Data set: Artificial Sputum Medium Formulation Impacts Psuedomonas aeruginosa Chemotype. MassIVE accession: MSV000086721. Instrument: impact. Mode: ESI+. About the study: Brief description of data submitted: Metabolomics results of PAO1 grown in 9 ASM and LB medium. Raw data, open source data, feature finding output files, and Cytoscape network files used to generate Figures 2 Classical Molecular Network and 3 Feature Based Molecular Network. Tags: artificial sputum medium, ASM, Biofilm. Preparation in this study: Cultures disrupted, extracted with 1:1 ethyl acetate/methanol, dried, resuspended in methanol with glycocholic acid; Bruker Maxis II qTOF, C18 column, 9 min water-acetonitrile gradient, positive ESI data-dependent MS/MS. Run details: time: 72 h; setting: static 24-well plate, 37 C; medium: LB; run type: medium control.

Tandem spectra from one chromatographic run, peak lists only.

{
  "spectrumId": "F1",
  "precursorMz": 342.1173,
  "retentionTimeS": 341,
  "x": [340.357,332.026,328.043,327.033,324.229,319.096,313.140,298.037,269.101,268.096,251.026,240.238,230.150,215.125,212.109,193.107,193.054,184.117,155.035,136.934,112.996,83.085],
  "intensity": [11,5,6,7,3,3,6,5,11,100,5,5,3,4,14,4,4,6,3,4,6,5]
}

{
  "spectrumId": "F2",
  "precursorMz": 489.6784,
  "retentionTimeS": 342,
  "x": [489.678,388.110,370.097,343.121,342.117,342.062,336.123,335.115,334.115,333.112,328.102,324.053,320.100,319.097,316.087,314.086,306.083,305.081,298.073,280.065,269.101,268.098],
  "intensity": [13,3,5,8,62,3,1,1,9,100,33,3,2,34,2,15,3,12,3,5,4,29]
}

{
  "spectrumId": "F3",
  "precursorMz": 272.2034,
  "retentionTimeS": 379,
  "x": [272.200,270.188,253.903,228.144,227.180,211.147,197.047,195.140,186.092,185.076,184.077,173.084,172.076,161.073,160.074,159.069,158.847,154.072,129.022,119.061,110.074,72.091],
  "intensity": [100,2,1,1,3,2,1,1,4,1,2,3,8,2,5,21,2,1,1,1,1,2]
}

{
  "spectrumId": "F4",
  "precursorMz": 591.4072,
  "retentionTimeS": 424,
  "x": [591.411,552.961,534.728,444.317,433.119,426.327,369.951,365.197,344.812,329.041,327.256,283.923,267.092,253.113,242.850,232.057,224.128,216.071,205.164,171.115,155.013,86.096],
  "intensity": [100,6,5,5,5,6,6,6,6,5,5,5,5,5,5,9,5,7,6,6,6,7]
}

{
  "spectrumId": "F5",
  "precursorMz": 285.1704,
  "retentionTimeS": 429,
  "x": [268.099,258.123,257.101,226.153,195.120,188.072,175.020,173.092,160.911,155.024,155.006,152.058,151.152,137.006,123.942,122.012,121.014,119.998,118.997,104.986,97.102],
  "intensity": [12,5,5,5,6,6,12,6,10,12,10,6,6,27,5,7,100,6,10,5,6]
}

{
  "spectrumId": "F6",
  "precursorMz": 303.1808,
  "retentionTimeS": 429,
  "x": [223.092,221.100,219.086,214.074,204.095,203.092,155.026,153.002,149.133,139.012,138.991,138.012,137.009,123.022,123.007,122.014,121.013,118.998,116.032,104.989,98.976,73.063],
  "intensity": [4,4,6,3,3,19,5,16,3,3,3,6,62,4,4,21,100,3,3,3,4,3]
}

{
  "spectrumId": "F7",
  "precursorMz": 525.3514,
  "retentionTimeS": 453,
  "x": [525.351,465.327,447.019,425.986,421.071,377.098,340.287,311.126,307.213,301.207,297.136,279.216,274.220,249.032,236.133,198.078,184.079,160.064,152.118,151.077,133.099,125.142],
  "intensity": [100,5,5,6,5,6,5,5,5,6,6,5,5,6,6,6,10,6,6,6,6,6]
}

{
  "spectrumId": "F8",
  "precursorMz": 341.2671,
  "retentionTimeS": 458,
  "x": [341.266,299.167,281.296,241.236,236.874,218.889,215.072,210.075,199.059,189.157,186.223,176.016,159.129,153.092,145.097,145.073,131.092,125.030,122.986,105.036,95.086],
  "intensity": [100,5,7,5,5,5,7,12,7,6,6,5,8,5,13,8,11,10,7,8,11]
}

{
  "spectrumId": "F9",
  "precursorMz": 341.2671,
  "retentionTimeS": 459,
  "x": [341.267,326.291,253.139,244.880,240.231,238.024,210.080,209.082,198.900,186.223,186.045,175.148,159.079,123.047,110.068,109.104,98.918,85.938],
  "intensity": [100,6,4,6,5,5,13,4,9,5,4,4,4,6,5,4,4,6]
}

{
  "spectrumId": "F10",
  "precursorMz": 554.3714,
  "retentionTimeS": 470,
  "x": [554.375,331.851,311.229,293.211,277.066,275.961,241.175,237.121,235.169,229.084,222.122,207.065,196.085,186.073,175.131,172.016,171.065,162.072,104.059,99.079,90.056,86.097],
  "intensity": [100,4,4,3,3,4,4,3,3,4,3,4,3,3,5,4,4,4,4,4,5,4]
}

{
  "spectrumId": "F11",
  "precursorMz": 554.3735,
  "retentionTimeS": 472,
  "x": [554.371,470.343,469.349,373.223,323.147,322.172,320.070,310.091,298.119,291.182,284.152,266.002,262.948,251.091,226.070,205.124,184.070,172.136,167.066,166.060,132.075,112.084],
  "intensity": [100,4,4,5,4,4,4,3,4,4,4,3,4,4,4,3,4,4,4,3,3,4]
}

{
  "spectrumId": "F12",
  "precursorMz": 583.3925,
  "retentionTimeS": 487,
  "x": [583.395,562.916,561.919,527.837,525.902,505.331,441.216,331.204,296.196,267.159,259.168,259.128,254.054,242.009,233.110,232.064,225.070,221.122,210.923,141.089,123.043,121.061],
  "intensity": [100,3,3,3,4,4,3,3,3,3,3,2,2,3,3,6,2,3,3,3,3,2]
}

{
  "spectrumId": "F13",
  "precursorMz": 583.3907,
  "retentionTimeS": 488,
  "x": [583.392,563.382,544.235,526.892,525.901,505.314,389.252,363.155,325.279,315.149,297.093,283.261,280.958,261.103,249.027,247.888,229.041,210.079,174.037,123.115,97.103,86.095],
  "intensity": [100,7,2,3,4,2,2,3,2,2,2,2,3,2,2,2,2,3,2,2,2,2]
}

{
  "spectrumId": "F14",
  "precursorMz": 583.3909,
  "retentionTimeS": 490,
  "x": [583.394,544.896,526.902,525.892,455.984,436.497,413.117,331.209,311.218,301.152,293.066,241.023,238.931,229.990,202.098,196.111,165.096,133.084,125.060,124.090,117.092,97.063],
  "intensity": [100,7,12,16,8,9,8,7,7,6,7,7,7,8,8,9,10,7,8,8,6,11]
}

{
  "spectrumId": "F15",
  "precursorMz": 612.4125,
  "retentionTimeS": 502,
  "x": [612.412,546.897,529.899,506.321,352.032,334.220,310.135,263.198,255.159,244.169,244.140,243.059,233.165,232.065,210.081,174.010,155.180,144.079,139.063,133.981,118.094,80.947],
  "intensity": [100,3,6,3,5,4,3,3,3,3,3,3,3,4,5,3,2,5,3,3,3,3]
}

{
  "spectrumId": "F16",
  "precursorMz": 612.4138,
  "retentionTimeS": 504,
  "x": [612.412,528.344,487.350,483.047,469.326,424.224,413.235,388.097,372.250,337.155,323.149,314.174,313.199,303.087,294.139,255.118,251.126,248.143,233.175,232.070,175.148,157.127],
  "intensity": [100,2,2,2,2,2,2,2,2,2,3,3,2,2,3,2,2,2,3,2,2,2]
}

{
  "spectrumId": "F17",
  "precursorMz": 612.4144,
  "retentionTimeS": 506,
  "x": [612.415,488.310,471.324,447.289,411.966,403.216,372.183,363.677,357.146,323.190,295.155,260.165,257.179,227.094,204.986,192.075,181.084,178.100,176.064,109.068,73.030,70.064],
  "intensity": [100,3,3,4,3,3,3,3,3,3,3,3,3,3,3,3,4,3,3,3,4,3]
}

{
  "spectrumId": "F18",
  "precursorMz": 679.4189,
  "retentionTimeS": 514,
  "x": [679.417,649.652,641.437,600.149,530.307,470.244,425.346,421.223,364.112,338.089,335.276,320.910,309.125,275.276,264.267,261.187,232.062,220.182,195.114,184.076,150.113,149.024],
  "intensity": [100,1,1,1,1,1,1,1,1,1,1,1,1,1,1,1,1,1,1,3,1,1]
}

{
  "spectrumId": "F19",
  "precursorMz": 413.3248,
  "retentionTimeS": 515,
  "x": [413.324,379.373,372.167,371.148,355.158,248.245,238.056,232.060,231.212,195.098,186.995,184.073,172.060,153.061,107.094,91.051,81.070],
  "intensity": [100,5,4,4,6,5,4,5,5,4,4,14,4,6,5,5,5]
}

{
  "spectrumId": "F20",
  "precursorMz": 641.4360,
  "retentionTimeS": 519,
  "x": [641.434,638.418,603.014,584.978,583.345,503.320,495.324,418.327,373.849,329.168,308.873,303.153,255.234,234.060,210.078,210.053,183.136,183.072,175.107,123.045,117.092,71.048],
  "intensity": [100,2,2,2,3,2,2,2,2,3,2,2,2,2,4,2,2,2,2,3,2,2]
}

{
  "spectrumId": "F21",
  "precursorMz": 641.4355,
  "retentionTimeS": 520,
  "x": [641.435,639.414,570.394,565.554,527.320,522.199,519.272,505.343,419.248,409.923,390.253,329.915,315.211,311.294,284.266,283.261,232.062,167.093,166.089,157.103,118.094,87.049],
  "intensity": [100,3,2,2,2,2,2,3,2,2,2,2,3,4,2,7,5,2,2,2,2,3]
}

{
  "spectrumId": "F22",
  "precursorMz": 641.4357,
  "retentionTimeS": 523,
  "x": [641.435,639.416,634.132,564.376,505.034,440.073,340.952,328.173,316.974,308.101,306.181,294.312,283.267,283.028,271.118,253.133,244.167,237.117,195.100,186.125,163.071,117.090],
  "intensity": [100,4,3,3,3,4,3,3,3,3,3,4,4,3,3,4,3,3,4,4,3,7]
}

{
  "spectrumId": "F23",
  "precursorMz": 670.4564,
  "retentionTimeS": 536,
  "x": [670.455,614.370,611.775,519.845,509.317,389.245,317.069,311.289,286.988,283.266,270.012,233.059,228.985,215.146,214.883,177.118,177.037,130.050,118.094,115.075,111.043,81.070],
  "intensity": [100,2,2,3,2,3,2,4,2,4,2,5,4,3,2,2,2,2,2,2,2,2]
}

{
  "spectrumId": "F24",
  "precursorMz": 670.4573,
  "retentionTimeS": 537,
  "x": [670.457,668.622,604.515,505.332,487.375,484.383,447.292,419.209,410.446,338.295,322.198,313.196,311.295,309.158,268.091,249.112,184.071,177.129,168.077,163.059,138.062,81.071],
  "intensity": [100,8,3,5,3,3,5,3,4,3,3,4,8,3,3,3,3,3,3,3,3,3]
}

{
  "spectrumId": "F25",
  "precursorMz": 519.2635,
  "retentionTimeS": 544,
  "x": [519.263,459.342,441.918,404.244,367.153,364.168,355.227,309.277,276.130,265.284,264.128,261.113,250.992,245.075,242.850,232.062,220.969,201.101,135.005,123.118,95.085,72.079],
  "intensity": [100,3,4,4,3,7,3,3,6,5,5,4,3,4,4,8,4,4,4,3,5,4]
}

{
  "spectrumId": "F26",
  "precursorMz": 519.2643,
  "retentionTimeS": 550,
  "x": [519.263,517.377,459.258,364.182,305.251,283.190,257.135,255.086,247.133,245.157,233.117,232.099,223.100,218.043,214.072,210.078,183.060,163.025,147.086,137.058,131.051,116.071],
  "intensity": [100,3,2,2,2,2,2,3,2,3,2,3,2,2,2,2,3,2,4,3,2,3]
}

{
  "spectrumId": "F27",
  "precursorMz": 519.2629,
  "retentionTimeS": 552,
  "x": [519.262,465.320,381.302,347.142,313.095,295.150,232.062,227.129,211.072,210.080,184.130,173.017,162.914,160.955,153.098,142.936,136.061,123.080,123.050,104.989,97.063,95.085],
  "intensity": [100,2,2,2,2,4,3,4,3,2,4,2,2,2,4,3,2,2,2,2,3,2]
}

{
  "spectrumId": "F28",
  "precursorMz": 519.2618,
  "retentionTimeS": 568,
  "x": [519.263,517.248,433.214,381.227,364.175,357.152,347.193,323.159,311.146,305.141,291.228,270.321,254.078,251.046,234.962,232.052,216.101,180.102,171.101,165.128,109.101,95.086],
  "intensity": [100,2,2,1,2,1,1,2,1,1,1,1,1,4,1,1,1,2,1,1,3,2]
}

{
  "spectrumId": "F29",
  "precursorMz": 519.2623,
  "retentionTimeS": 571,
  "x": [519.262,474.116,443.342,435.344,400.039,381.305,364.174,363.176,355.290,353.299,350.230,313.997,311.188,308.112,307.119,297.167,237.103,232.067,231.066,132.990,127.072,121.106],
  "intensity": [100,1,1,1,1,1,2,1,1,1,1,1,1,2,1,1,1,3,1,1,1,2]
}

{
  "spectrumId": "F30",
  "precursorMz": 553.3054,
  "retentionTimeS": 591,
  "x": [553.307,551.633,550.625,510.290,475.294,417.260,413.267,392.292,391.283,364.174,363.173,341.156,307.114,305.210,299.352,298.343,254.061,234.115,211.089,208.206,180.123,165.088],
  "intensity": [85,100,16,22,7,6,13,5,24,5,19,5,7,5,5,7,5,6,5,5,5,4]
}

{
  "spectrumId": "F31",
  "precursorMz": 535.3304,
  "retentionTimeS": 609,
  "x": [533.410,498.284,497.277,496.275,476.299,475.297,442.217,441.217,420.234,419.235,403.304,365.182,364.176,363.172,308.111,307.109,299.305,283.288,282.281,281.295,252.050,251.049],
  "intensity": [2,10,57,1,3,11,2,5,9,31,1,3,22,100,13,47,4,1,7,2,2,20]
}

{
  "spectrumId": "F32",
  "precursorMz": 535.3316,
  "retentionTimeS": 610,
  "x": [498.280,497.279,495.257,476.297,475.299,457.351,441.218,420.239,419.235,365.180,364.176,363.172,309.119,308.114,307.109,299.309,282.279,281.296,252.052,251.047,137.058,132.101],
  "intensity": [10,64,1,3,8,3,10,9,35,2,20,100,1,8,46,2,5,2,2,27,1,1]
}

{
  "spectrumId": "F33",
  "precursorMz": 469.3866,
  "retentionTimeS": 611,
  "x": [469.387,467.541,451.306,413.264,385.326,359.333,336.155,288.088,283.261,209.075,196.122,190.132,151.123,150.125,133.100,112.084],
  "intensity": [100,3,3,2,2,2,3,3,3,2,2,2,3,2,2,2]
}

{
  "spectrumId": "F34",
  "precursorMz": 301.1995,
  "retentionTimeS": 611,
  "x": [301.200,240.234,229.163,187.114,168.093,144.095,131.962,117.070],
  "intensity": [100,10,5,5,5,5,6,6]
}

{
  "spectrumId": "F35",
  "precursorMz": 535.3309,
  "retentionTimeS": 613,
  "x": [533.402,498.283,497.280,495.268,477.309,476.298,475.299,457.351,441.220,421.244,420.237,419.236,365.177,364.177,363.172,308.113,307.110,299.308,282.279,252.051,251.048,137.056],
  "intensity": [2,8,53,4,2,3,5,4,6,3,9,29,3,26,100,12,39,3,8,1,16,2]
}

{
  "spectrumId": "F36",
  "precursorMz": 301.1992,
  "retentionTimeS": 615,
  "x": [301.199,255.154,218.100,197.116,168.097,166.084,159.121,156.885,149.135,141.130,120.967,120.080,79.053],
  "intensity": [100,6,7,6,5,6,6,7,7,6,5,7,6]
}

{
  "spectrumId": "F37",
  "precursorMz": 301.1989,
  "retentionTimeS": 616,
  "x": [301.199,299.183,243.156,240.234,205.194,161.129,159.117,136.120,111.081,98.069],
  "intensity": [100,6,10,5,7,6,15,5,6,6]
}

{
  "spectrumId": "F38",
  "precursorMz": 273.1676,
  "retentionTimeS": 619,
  "x": [273.168,232.062,179.113,175.019,151.151,122.104,109.102,95.085,82.073,81.070],
  "intensity": [100,6,6,6,7,5,7,10,6,9]
}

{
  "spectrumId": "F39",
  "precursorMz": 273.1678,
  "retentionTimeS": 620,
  "x": [273.168,232.062,159.079,145.102,134.063,123.115],
  "intensity": [100,10,11,6,7,7]
}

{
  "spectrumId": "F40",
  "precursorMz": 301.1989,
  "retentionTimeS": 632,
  "x": [301.200,299.172,215.133,160.119,159.120,151.146,151.123,145.060,125.098,123.091,117.068,89.061],
  "intensity": [100,5,6,6,18,6,9,6,7,6,6,10]
}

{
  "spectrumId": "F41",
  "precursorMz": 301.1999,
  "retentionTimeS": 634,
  "x": [301.201,141.126,138.092,101.058,97.064,95.085,93.069],
  "intensity": [100,7,5,6,7,14,8]
}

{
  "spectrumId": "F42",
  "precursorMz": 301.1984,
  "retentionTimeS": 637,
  "x": [301.198,299.188,260.096,242.178,171.121,161.127,160.112,135.082,113.059,109.066,95.096,86.094],
  "intensity": [100,4,4,5,4,4,6,5,4,6,8,6]
}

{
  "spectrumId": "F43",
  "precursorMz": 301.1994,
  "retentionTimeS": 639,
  "x": [301.200,255.154,243.125,240.230,236.102,212.238,187.101,161.095,141.092,132.080,127.073],
  "intensity": [100,14,5,5,5,4,5,5,9,5,5]
}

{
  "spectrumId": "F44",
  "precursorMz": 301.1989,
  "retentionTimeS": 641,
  "x": [301.199,299.224,255.159,179.140,117.070,111.041,97.102],
  "intensity": [100,5,6,5,10,5,5]
}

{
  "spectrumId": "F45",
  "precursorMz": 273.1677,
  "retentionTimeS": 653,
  "x": [273.167,233.068,232.060,174.857,139.063,135.082,133.106,124.074,106.065,99.042],
  "intensity": [100,5,20,5,6,6,5,6,6,5]
}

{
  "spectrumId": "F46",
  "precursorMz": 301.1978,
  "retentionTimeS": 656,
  "x": [301.199,299.186,262.014,255.155,241.233,212.233,197.117,197.078,174.131,159.117,117.071],
  "intensity": [100,3,4,7,4,3,4,4,4,3,7]
}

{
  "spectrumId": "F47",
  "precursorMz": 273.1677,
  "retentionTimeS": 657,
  "x": [273.167,257.172,232.059,188.071,185.123,176.070,174.058,158.106,136.075,69.071],
  "intensity": [100,6,15,6,6,7,4,5,7,6]
}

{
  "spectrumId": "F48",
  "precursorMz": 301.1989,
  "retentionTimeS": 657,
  "x": [301.199,299.357,255.106,231.083,200.035,197.111,190.165,184.184,159.116,111.063,107.089],
  "intensity": [100,5,5,5,6,5,4,4,9,7,9]
}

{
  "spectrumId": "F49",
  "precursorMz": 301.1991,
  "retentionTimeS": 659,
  "x": [301.201,299.317,181.082,174.133,158.155,124.049,117.072,100.077],
  "intensity": [100,10,4,4,4,4,6,4]
}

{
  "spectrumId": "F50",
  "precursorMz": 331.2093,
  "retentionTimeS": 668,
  "x": [331.211,329.233,312.199,240.269,213.970,119.085,111.081,92.058],
  "intensity": [100,11,6,17,5,6,6,6]
}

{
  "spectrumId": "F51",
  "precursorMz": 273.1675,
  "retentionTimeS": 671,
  "x": [273.167,271.320,234.062,232.063,228.105,185.118,184.094,152.073,70.066],
  "intensity": [100,5,5,27,6,4,5,5,5]
}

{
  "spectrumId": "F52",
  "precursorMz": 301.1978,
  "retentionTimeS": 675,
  "x": [301.197,299.219,255.156,242.137,220.123,204.178,197.116,147.071,118.075,95.085],
  "intensity": [100,4,4,4,4,5,5,4,4,4]
}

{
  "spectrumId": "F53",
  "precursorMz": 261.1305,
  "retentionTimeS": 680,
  "x": [261.132,177.083,176.070,175.062,174.059,158.060,146.066,130.063],
  "intensity": [44,20,12,100,15,11,10,21]
}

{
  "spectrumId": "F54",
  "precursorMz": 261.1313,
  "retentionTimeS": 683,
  "x": [261.133,188.074,176.073,175.064,147.066],
  "intensity": [76,30,26,100,13]
}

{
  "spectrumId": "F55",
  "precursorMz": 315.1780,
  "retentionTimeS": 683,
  "x": [315.180,313.236,268.101,243.123,232.060,219.169,219.139,193.120,174.091,139.076,113.063,111.079],
  "intensity": [100,12,8,5,17,7,8,7,7,5,5,5]
}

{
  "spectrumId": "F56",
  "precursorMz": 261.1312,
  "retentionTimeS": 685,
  "x": [261.132,228.139,188.073,176.067,175.062,162.052,147.070,146.059,143.083],
  "intensity": [41,10,16,16,100,19,26,19,21]
}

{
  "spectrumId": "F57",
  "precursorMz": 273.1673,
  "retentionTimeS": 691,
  "x": [273.167,256.266,232.061,149.069,145.054,144.992,107.094,72.083],
  "intensity": [100,4,21,5,5,6,5,9]
}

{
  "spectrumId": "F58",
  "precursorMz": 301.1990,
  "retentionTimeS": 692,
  "x": [301.198,299.344,256.249,240.230,228.106,212.056,169.091,167.005,159.119,117.073,69.068],
  "intensity": [100,4,3,3,4,4,3,4,3,3,5]
}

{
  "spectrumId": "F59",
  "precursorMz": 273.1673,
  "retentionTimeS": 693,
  "x": [273.167,254.244,232.061,215.090,213.108,173.075,161.075,149.136,148.089,121.076,72.080],
  "intensity": [100,4,19,7,4,6,4,4,4,5,12]
}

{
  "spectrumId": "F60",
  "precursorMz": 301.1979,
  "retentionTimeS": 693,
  "x": [301.198,263.065,260.137,255.161,240.239,212.235,197.076,162.128,159.116,153.055,149.129],
  "intensity": [100,5,5,8,9,6,9,5,11,6,5]
}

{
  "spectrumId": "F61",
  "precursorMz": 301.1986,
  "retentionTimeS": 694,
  "x": [301.199,299.355,159.115,147.119,85.101],
  "intensity": [100,5,7,5,6]
}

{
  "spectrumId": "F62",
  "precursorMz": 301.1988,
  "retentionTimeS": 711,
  "x": [301.199,240.232,240.213,223.128,183.179,181.099,176.068,144.082,131.082,125.095,117.078,107.084],
  "intensity": [100,5,4,4,4,4,4,4,4,4,4,5]
}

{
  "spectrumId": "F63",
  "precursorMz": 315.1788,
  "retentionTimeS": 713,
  "x": [315.180,313.373,313.234,269.183,257.136,255.153,232.063,215.121,212.104,141.083,131.086],
  "intensity": [100,11,16,5,6,11,9,5,6,6,7]
}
